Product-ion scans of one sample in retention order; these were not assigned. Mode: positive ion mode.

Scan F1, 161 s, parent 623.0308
big peaks [30-100%]: 477.989 / 540.006 / 558.018 / 623.031
mid-size peaks [10-30%]: 331.954 / 393.971 / 413.975 / 415.973 / 455.986 / 475.994 / 541.012
small peaks [0-10%]: 125.991 / 204.974 / 269.935 / 274.932 / 287.945 / 289.944 / 333.953 / 351.960 / 353.952 / 373.964 / 391.975 / 395.967 / 457.984 / 478.987 / 559.022

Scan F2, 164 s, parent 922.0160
big peaks [30-100%]: 301.073 / 922.009
mid-size peaks [10-30%]: 302.078
small peaks [0-10%]: 302.031 / 303.067 / 317.110 / 317.169 / 319.092 / 374.124 / 458.130

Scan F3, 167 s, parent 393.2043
big peaks [30-100%]: 393.204
mid-size peaks [10-30%]: 149.028
small peaks [0-10%]: 97.032 / 142.936 / 150.023 / 173.094 / 178.067 / 220.080 / 335.216

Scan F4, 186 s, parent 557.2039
big peaks [30-100%]: 459.235 / 557.208
mid-size peaks [10-30%]: 460.237
small peaks [0-10%]: 194.093 / 197.134 / 209.132 / 229.150 / 237.152 / 295.110 / 318.038 / 365.210 / 381.193 / 395.249 / 399.158 / 413.233 / 429.212 / 441.231 / 459.150 / 461.206 / 461.248 / 477.239

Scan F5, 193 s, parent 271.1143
big peaks [30-100%]: 271.112
small peaks [0-10%]: 105.075 / 111.117 / 121.106 / 131.084 / 135.120 / 137.098 / 138.037 / 153.078 / 168.134 / 169.086 / 184.068 / 184.102 / 184.131 / 197.123 / 198.127 / 212.142 / 226.208 / 227.093 / 252.183 / 254.160

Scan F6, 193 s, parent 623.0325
big peaks [30-100%]: 477.990 / 540.005 / 558.018 / 623.031
mid-size peaks [10-30%]: 331.953 / 393.969 / 413.978 / 415.974 / 455.987 / 475.992
small peaks [0-10%]: 269.936 / 289.943 / 291.938 / 329.958 / 351.960 / 353.956 / 457.981 / 478.983 / 541.008

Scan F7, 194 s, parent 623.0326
big peaks [30-100%]: 477.989 / 540.005 / 558.019 / 623.032
mid-size peaks [10-30%]: 331.954 / 393.970 / 413.977 / 415.972 / 455.989 / 475.994 / 541.009
small peaks [0-10%]: 269.933 / 274.931 / 287.945 / 289.945 / 291.938 / 333.951 / 351.959 / 353.956 / 373.966 / 395.967 / 416.958 / 457.981 / 478.985 / 559.017

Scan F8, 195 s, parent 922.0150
big peaks [30-100%]: 922.018
small peaks [0-10%]: 147.108 / 247.108 / 299.141 / 300.152 / 315.128 / 341.935 / 399.221 / 421.206 / 615.226 / 649.222 / 789.984

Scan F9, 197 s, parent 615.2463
big peaks [30-100%]: 613.341
mid-size peaks [10-30%]: 367.201 / 439.194
small peaks [0-10%]: 113.079 / 120.083 / 145.095 / 152.107 / 188.992 / 199.029 / 240.160 / 253.195 / 285.124 / 303.183 / 349.220 / 351.195 / 383.272 / 439.140 / 440.214 / 443.219 / 445.832 / 457.213 / 505.106 / 613.211

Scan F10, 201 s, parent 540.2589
big peaks [30-100%]: 443.240
mid-size peaks [10-30%]: 424.284 / 442.267 / 442.290 / 444.160 / 444.246 / 460.307 / 461.243 / 461.312
small peaks [0-10%]: 95.092 / 123.013 / 143.072 / 155.088 / 179.107 / 184.075 / 196.101 / 215.135 / 271.215 / 322.204 / 329.216 / 347.126 / 350.218 / 391.254 / 401.170 / 442.188 / 442.229 / 443.318 / 478.240 / 538.577

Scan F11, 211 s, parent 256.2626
big peaks [30-100%]: 256.263
small peaks [0-10%]: 96.079 / 101.016 / 121.108 / 138.127 / 146.045 / 147.115 / 155.084 / 177.096 / 192.159 / 208.140 / 228.198 / 235.116

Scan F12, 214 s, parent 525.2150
big peaks [30-100%]: 427.245
mid-size peaks [10-30%]: 409.230 / 428.242
small peaks [0-10%]: 159.117 / 213.167 / 253.195 / 269.186 / 295.201 / 339.232 / 351.221 / 361.215 / 365.247 / 369.243 / 383.251 / 391.228 / 425.232 / 427.164 / 429.250 / 522.584

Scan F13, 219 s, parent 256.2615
big peaks [30-100%]: 256.264
mid-size peaks [10-30%]: 164.062
small peaks [0-10%]: 130.081 / 130.995 / 132.083 / 147.114 / 151.119 / 162.052 / 170.075 / 212.209

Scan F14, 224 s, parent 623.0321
big peaks [30-100%]: 477.989 / 540.005 / 558.017 / 623.032
mid-size peaks [10-30%]: 331.951 / 393.972 / 413.975 / 415.973 / 455.985 / 475.997 / 541.010
small peaks [0-10%]: 125.992 / 289.944 / 290.928 / 291.938 / 333.946 / 351.956 / 353.951 / 395.967 / 416.957 / 457.982 / 478.989 / 559.018

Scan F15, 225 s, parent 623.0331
big peaks [30-100%]: 477.989 / 540.007 / 623.032
mid-size peaks [10-30%]: 331.955 / 393.970 / 413.975 / 415.973 / 455.987 / 475.993 / 541.009 / 558.018
small peaks [0-10%]: 269.939 / 287.947 / 289.945 / 290.926 / 333.949 / 351.960 / 352.944 / 353.959 / 457.981 / 478.986 / 559.015

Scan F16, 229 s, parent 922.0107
big peaks [30-100%]: 922.016
small peaks [0-10%]: 163.118 / 349.227 / 355.227 / 383.220 / 441.185 / 441.437 / 466.197 / 661.153

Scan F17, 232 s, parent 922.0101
big peaks [30-100%]: 922.011
mid-size peaks [10-30%]: 599.241
small peaks [0-10%]: 190.120 / 233.132 / 249.167 / 297.223 / 301.150 / 321.225 / 341.144 / 344.190 / 344.284 / 347.173 / 347.224 / 348.223 / 350.142 / 365.216 / 417.177 / 423.191 / 453.175 / 456.279 / 471.226 / 600.245 / 636.761 / 663.244 / 673.255 / 789.961 / 834.278

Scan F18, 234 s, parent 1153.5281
big peaks [30-100%]: 365.211 / 577.265 / 578.263
mid-size peaks [10-30%]: 383.220 / 577.165 / 579.271
small peaks [0-10%]: 347.182 / 366.206 / 384.221 / 401.235 / 559.230 / 560.253 / 580.262

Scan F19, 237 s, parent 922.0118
big peaks [30-100%]: 922.015
small peaks [0-10%]: 184.066 / 285.190 / 307.156 / 321.154 / 369.219 / 677.978 / 895.745

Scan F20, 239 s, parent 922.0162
big peaks [30-100%]: 922.008
mid-size peaks [10-30%]: 299.114 / 411.241
small peaks [0-10%]: 128.061 / 129.100 / 225.175 / 285.176 / 298.997 / 299.059 / 301.120 / 347.234 / 391.245 / 400.143 / 410.228 / 428.249 / 451.314 / 469.220 / 509.223 / 539.262 / 602.461 / 865.374

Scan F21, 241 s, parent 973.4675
big peaks [30-100%]: 179.110 / 353.245 / 371.255 / 451.213 / 452.214
mid-size peaks [10-30%]: 335.231 / 354.247 / 372.259 / 389.268 / 469.219
small peaks [0-10%]: 201.170 / 225.162 / 239.182 / 257.154 / 293.224 / 307.231 / 311.198 / 336.238 / 353.159 / 355.251 / 369.231 / 370.239 / 371.205 / 393.245 / 411.253 / 433.209 / 453.186 / 453.228 / 469.122

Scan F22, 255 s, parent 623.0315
big peaks [30-100%]: 477.988 / 540.005 / 558.016 / 623.033
mid-size peaks [10-30%]: 331.950 / 393.969 / 413.976 / 415.971 / 455.985 / 475.993 / 541.010
small peaks [0-10%]: 269.934 / 287.948 / 289.942 / 351.960 / 353.948 / 373.966 / 457.983 / 478.986 / 559.018

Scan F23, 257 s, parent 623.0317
big peaks [30-100%]: 477.988 / 540.006 / 623.031
mid-size peaks [10-30%]: 331.952 / 393.970 / 413.975 / 415.972 / 455.986 / 475.993 / 541.008 / 558.015
small peaks [0-10%]: 269.937 / 289.942 / 290.930 / 291.939 / 329.959 / 333.948 / 351.958 / 353.955 / 395.962 / 457.982 / 478.983

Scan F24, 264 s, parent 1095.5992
big peaks [30-100%]: 397.308 / 409.309 / 415.318 / 416.320 / 427.318 / 428.322 / 433.329 / 445.328 / 495.278 / 513.286 / 531.298
mid-size peaks [10-30%]: 255.211 / 391.299 / 392.301 / 398.315 / 410.311 / 411.322 / 413.305 / 429.327 / 431.316 / 434.333 / 446.329 / 447.342 / 451.336 / 463.339 / 473.326 / 477.265 / 479.283 / 489.262 / 493.289 / 496.282 / 507.274 / 511.276 / 514.288 / 525.288 / 549.309

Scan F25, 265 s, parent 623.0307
big peaks [30-100%]: 477.988 / 540.005 / 558.016 / 623.031
mid-size peaks [10-30%]: 331.954 / 393.969 / 413.976 / 415.972 / 455.987 / 475.994 / 541.008
small peaks [0-10%]: 287.947 / 289.943 / 351.960 / 353.951 / 457.983 / 478.987 / 559.025

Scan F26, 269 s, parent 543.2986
big peaks [30-100%]: 251.179 / 253.196 / 255.212 / 271.204 / 413.307 / 475.331
mid-size peaks [10-30%]: 135.117 / 147.119 / 159.118 / 169.099 / 171.118 / 173.136 / 175.148 / 185.135 / 195.117 / 197.127 / 213.163 / 225.165 / 252.183 / 254.201 / 265.197 / 269.186 / 281.227 / 335.272 / 375.308 / 381.313 / 382.308 / 391.296 / 393.319 / 399.325 / 409.311 / 411.329 / 427.315 / 428.325 / 429.333 / 457.331

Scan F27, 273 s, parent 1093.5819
big peaks [30-100%]: 399.324 / 417.334 / 479.281 / 480.286 / 497.293
mid-size peaks [10-30%]: 381.316 / 400.328 / 418.338 / 498.296
small peaks [0-10%]: 367.223 / 382.316 / 385.238 / 457.325 / 461.270 / 475.341 / 476.342 / 481.280 / 499.290 / 515.302 / 533.308 / 561.271

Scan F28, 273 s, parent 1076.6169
big peaks [30-100%]: 399.323 / 479.281 / 497.292 / 498.297 / 515.302 / 533.314 / 555.294
mid-size peaks [10-30%]: 400.328 / 417.335 / 457.329 / 475.338 / 480.282 / 499.290 / 516.309 / 534.319 / 556.300 / 967.657 / 985.662 / 1007.649 / 1008.655 / 1065.620
small peaks [0-10%]: 381.313 / 418.338 / 458.335 / 470.381 / 481.284 / 507.280 / 537.284 / 543.296 / 550.343 / 887.692 / 968.649 / 986.672 / 989.647 / 1009.659 / 1066.636

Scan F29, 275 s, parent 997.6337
big peaks [30-100%]: 399.324 / 417.333 / 479.283 / 497.293 / 498.296
mid-size peaks [10-30%]: 381.314 / 393.281 / 400.329 / 411.290 / 418.335 / 461.279 / 480.284
small peaks [0-10%]: 291.230 / 382.317 / 401.328 / 412.299 / 413.306 / 429.305 / 431.314 / 432.312 / 462.279 / 462.317 / 463.266 / 463.308 / 479.171 / 481.282 / 497.224 / 499.293 / 515.302 / 533.296

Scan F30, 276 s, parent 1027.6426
big peaks [30-100%]: 381.313 / 399.325 / 417.334 / 479.281 / 497.292
mid-size peaks [10-30%]: 400.329 / 418.343 / 441.296 / 459.309 / 480.283 / 498.294
small peaks [0-10%]: 253.194 / 363.301 / 382.319 / 442.299 / 460.315 / 461.271 / 481.286 / 499.294 / 515.306 / 533.312 / 947.688

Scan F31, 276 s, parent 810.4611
big peaks [30-100%]: 399.324 / 417.330 / 457.328 / 475.340 / 476.346 / 479.279 / 480.280 / 497.291 / 555.297
mid-size peaks [10-30%]: 381.317 / 400.323 / 418.340 / 439.317 / 458.329 / 498.293 / 515.302 / 533.319 / 537.290 / 556.298
small peaks [0-10%]: 363.303 / 382.312 / 401.328 / 440.321 / 459.336 / 461.268 / 462.276 / 475.234 / 477.349 / 481.281 / 499.284 / 538.292 / 556.238 / 557.289

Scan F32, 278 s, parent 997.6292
big peaks [30-100%]: 381.313 / 399.324 / 417.333 / 479.282 / 497.292
mid-size peaks [10-30%]: 393.278 / 400.325 / 411.289 / 418.340 / 480.286 / 498.296
small peaks [0-10%]: 363.303 / 382.318 / 394.279 / 401.333 / 429.295 / 461.269 / 481.282 / 499.294 / 515.305 / 533.307

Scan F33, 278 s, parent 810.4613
big peaks [30-100%]: 399.323 / 417.336 / 457.330 / 475.340 / 479.283 / 497.291 / 555.295
mid-size peaks [10-30%]: 381.311 / 400.329 / 439.315 / 458.330 / 476.342 / 480.284 / 481.286 / 498.296 / 515.294 / 533.318 / 556.298
small peaks [0-10%]: 363.301 / 382.322 / 399.242 / 418.337 / 440.320 / 461.271 / 462.281 / 477.344 / 499.297 / 516.317 / 537.285 / 538.296 / 555.214 / 557.306

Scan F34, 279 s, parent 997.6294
big peaks [30-100%]: 381.316 / 393.277 / 399.325 / 400.328 / 411.288 / 417.335 / 479.282 / 497.293
mid-size peaks [10-30%]: 412.291 / 418.337 / 429.300 / 461.277 / 480.285 / 498.296
small peaks [0-10%]: 253.197 / 271.204 / 289.213 / 363.301 / 382.318 / 394.276 / 413.296 / 481.285 / 499.293 / 515.299 / 533.315

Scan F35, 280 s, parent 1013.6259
big peaks [30-100%]: 399.324 / 417.333 / 479.281 / 497.291
mid-size peaks [10-30%]: 381.314 / 382.319 / 400.327 / 425.274 / 427.286 / 443.271 / 445.290 / 461.280 / 480.283 / 481.292 / 498.295
small peaks [0-10%]: 363.300 / 399.231 / 401.334 / 418.335 / 428.286 / 446.291 / 462.287 / 463.305 / 515.307

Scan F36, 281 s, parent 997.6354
big peaks [30-100%]: 381.312 / 399.324 / 417.336 / 479.282 / 497.294
mid-size peaks [10-30%]: 382.314 / 400.327 / 411.290 / 418.335 / 429.301 / 461.284 / 480.283 / 498.296
small peaks [0-10%]: 253.199 / 271.198 / 391.263 / 393.273 / 401.320 / 409.265 / 413.298 / 415.317 / 427.284 / 431.307 / 433.329 / 445.295 / 462.335 / 463.290 / 481.277 / 499.302 / 515.298 / 516.315

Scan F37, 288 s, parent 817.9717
big peaks [30-100%]: 411.324 / 412.327 / 429.334 / 491.281 / 509.291 / 510.294
mid-size peaks [10-30%]: 253.194 / 255.210 / 271.203 / 273.221 / 337.285 / 355.297 / 393.312 / 413.337 / 430.338 / 431.347 / 492.285 / 493.290 / 511.291 / 527.300
small peaks [0-10%]: 254.201 / 256.214 / 272.210 / 274.227 / 375.301 / 394.319 / 395.332 / 432.350 / 447.349 / 473.269 / 475.282 / 487.341 / 494.290 / 512.304 / 528.310 / 545.313

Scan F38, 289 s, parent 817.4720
big peaks [30-100%]: 411.324 / 429.335 / 491.282 / 509.290 / 510.295
mid-size peaks [10-30%]: 253.193 / 255.211 / 271.207 / 273.221 / 337.288 / 355.296 / 393.313 / 412.326 / 413.336 / 430.337 / 431.350 / 492.285 / 493.285 / 511.297 / 527.300
small peaks [0-10%]: 256.213 / 272.211 / 274.226 / 375.308 / 394.317 / 414.333 / 432.353 / 447.345 / 448.344 / 473.273 / 475.281 / 512.309 / 528.304 / 545.315

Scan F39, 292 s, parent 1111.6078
big peaks [30-100%]: 469.328 / 487.337 / 488.341 / 567.296
mid-size peaks [10-30%]: 411.325 / 429.335 / 470.330 / 489.350 / 491.281 / 509.295 / 568.293 / 569.305
small peaks [0-10%]: 271.199 / 393.313 / 412.335 / 413.335 / 430.340 / 431.346 / 447.348 / 448.352 / 451.308 / 465.358 / 471.339 / 482.385 / 483.387 / 492.285 / 510.298 / 511.296 / 527.309 / 549.288 / 562.340 / 563.331 / 564.350 / 583.266 / 1031.666 / 1032.649

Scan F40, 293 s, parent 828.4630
big peaks [30-100%]: 411.324 / 429.335 / 469.327 / 487.336 / 509.292 / 567.297
mid-size peaks [10-30%]: 253.196 / 273.221 / 337.291 / 393.314 / 412.326 / 413.340 / 430.337 / 431.347 / 470.330 / 471.336 / 488.341 / 489.338 / 491.277 / 493.286 / 510.295 / 568.301 / 569.295
small peaks [0-10%]: 255.209 / 271.208 / 272.208 / 288.251 / 355.294 / 429.274 / 447.347 / 469.250 / 492.281 / 511.306 / 527.301 / 545.307 / 549.287

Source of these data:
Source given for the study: animalia
MS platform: maXis
Preparation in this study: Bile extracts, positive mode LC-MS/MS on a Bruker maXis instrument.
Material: bile
Method: positive mode LC-MS/MS, maXis
Project: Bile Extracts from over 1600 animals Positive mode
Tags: Bile Acids, Animals, Bile Salts
